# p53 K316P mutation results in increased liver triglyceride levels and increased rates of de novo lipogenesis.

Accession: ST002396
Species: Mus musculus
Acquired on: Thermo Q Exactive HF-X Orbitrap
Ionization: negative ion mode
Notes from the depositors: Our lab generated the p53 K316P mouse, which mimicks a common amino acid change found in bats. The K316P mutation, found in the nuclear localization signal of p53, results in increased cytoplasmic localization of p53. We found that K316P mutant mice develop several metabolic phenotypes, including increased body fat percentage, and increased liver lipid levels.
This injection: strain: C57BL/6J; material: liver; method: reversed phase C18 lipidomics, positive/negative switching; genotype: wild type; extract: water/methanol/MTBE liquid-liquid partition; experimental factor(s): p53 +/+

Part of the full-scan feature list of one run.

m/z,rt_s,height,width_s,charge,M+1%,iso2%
306.9999,174,1.2e5,106,-,-,-
408.9920,175,9.4e4,30,-,-,-
322.9935,175,8.8e4,15,-,-,-
1228.8316,175,8.5e4,10,-,-,-
361.0091,175,7.9e4,12,-,-,-
431.0127,175,5.6e4,8,-,-,-
863.5028,178,2.9e5,25,-,-,-
392.9977,178,8.4e4,15,-,-,-
580.3402,179,2.6e5,10,-,-,-
433.0102,179,8.2e4,18,-,-,-
319.0003,179,8.2e4,14,-,-,-
502.2945,180,1.1e5,9,-,-,-
370.9941,182,8.7e4,15,-,-,-
451.0012,182,8.3e4,22,-,-,-
350.1262,182,7.0e4,13,-,-,-
284.0203,183,1.1e5,28,-,-,-
268.9855,183,8.2e4,17,-,-,-
436.9854,183,7.8e4,10,-,-,-
864.5395,184,1.3e5,9,-,-,-
316.9839,184,1.1e5,13,-,-,-
323.0133,184,7.7e4,14,-,-,-
346.9938,184,7.6e4,6,-,-,-
430.9946,184,7.2e4,14,-,-,-
432.9922,184,6.7e4,8,-,-,-
435.0233,185,1.5e5,80,-,-,-
843.0652,185,1.2e5,23,-,-,-
418.9948,185,7.8e4,27,-,-,-
581.0514,185,6.9e4,8,-,-,-
501.0357,187,9.9e4,9,-,-,-
260.0207,187,9.4e4,19,-,-,-
683.0443,187,8.5e4,10,-,-,-
416.9975,188,8.7e4,13,-,-,-
648.0462,188,8.4e4,17,-,-,-
375.0066,188,8.3e4,21,-,-,-
247.0000,189,1.1e5,12,-,-,-
327.0059,189,9.9e4,16,-,-,-
457.0101,189,9.8e4,10,-,-,-
220.9843,189,8.7e4,10,-,-,-
445.0104,191,1.4e5,8,-,-,-
452.0370,192,1.2e5,30,-,-,-
400.9856,192,9.1e4,35,-,-,-
458.9884,192,7.6e4,9,-,-,-
466.3542,193,1.7e5,22,-,-,-
863.6143,193,1.4e5,9,-,-,-
447.0076,193,1.2e5,18,-,-,-
218.7477,193,1.1e5,18,-,-,-
680.0363,193,1.1e5,30,-,-,-
380.9968,195,1.3e5,8,-,-,-
368.9975,195,1.1e5,16,-,-,-
302.0309,196,1.3e5,100,-,-,-
401.0035,196,1.3e5,20,-,-,-
347.0128,196,1.1e5,17,-,-,-
353.0040,196,9.0e4,17,-,-,-
417.0167,196,8.8e4,12,-,-,-
480.5046,197,1.9e5,14,-,-,-
286.9931,197,1.3e5,71,-,-,-
537.1565,197,1.3e5,16,-,-,-
281.2487,198,3.5e5,19,-,-,-
625.2322,198,2.0e5,18,-,-,-
540.0906,198,1.8e5,12,-,-,-
455.0135,198,1.7e5,16,-,-,-
373.0105,198,1.3e5,49,-,-,-
440.9993,198,1.2e5,38,-,-,-
379.0007,198,1.1e5,45,-,-,-
540.5631,200,1.7e5,18,-,-,-
332.9979,200,1.5e5,20,-,-,-
505.0109,200,1.1e5,37,-,-,-
1061.6807,201,3.1e5,14,-,-,-
305.0228,201,1.8e5,156,-,-,-
653.5124,201,1.8e5,50,-,-,-
512.3630,201,1.7e5,19,-,-,-
1203.5748,201,1.7e5,16,-,-,-
685.5022,201,1.6e5,30,-,-,-
454.9944,201,1.4e5,13,-,-,-
350.9886,201,1.1e5,16,-,-,-
259.0173,202,7.6e5,191,-,-,-
640.2561,202,4.0e5,19,-,-,-
218.7527,202,3.6e5,18,-,-,-
708.2442,202,3.3e5,19,-,-,-
530.3030,202,2.7e5,19,-,-,-
540.1091,202,2.3e5,18,-,-,-
487.0202,202,1.6e5,24,-,-,-
1666.9637,202,1.6e5,16,-,-,-
327.0059,202,1.4e5,34,-,-,-
300.9914,202,1.1e5,81,-,-,-
608.3194,204,7.0e5,19,1,29,-
1530.9953,204,5.4e5,7,1,83,-
580.2351,204,5.2e5,19,1,29,-
1171.6385,204,4.1e5,16,-,-,-
1068.7245,204,3.0e5,8,-,-,-
1135.5886,204,2.8e5,8,-,-,-
1157.5711,204,2.6e5,7,-,-,-
1134.5853,204,2.2e5,6,-,-,-
776.2317,204,2.1e5,19,-,-,-
686.2606,204,1.6e5,18,-,-,-
519.0264,204,1.5e5,24,-,-,-
341.1091,204,1.3e5,19,-,-,-
413.0039,204,1.1e5,52,-,-,-
1103.6515,205,5.2e5,16,1,46,-
481.2582,205,4.0e5,18,-,-,-
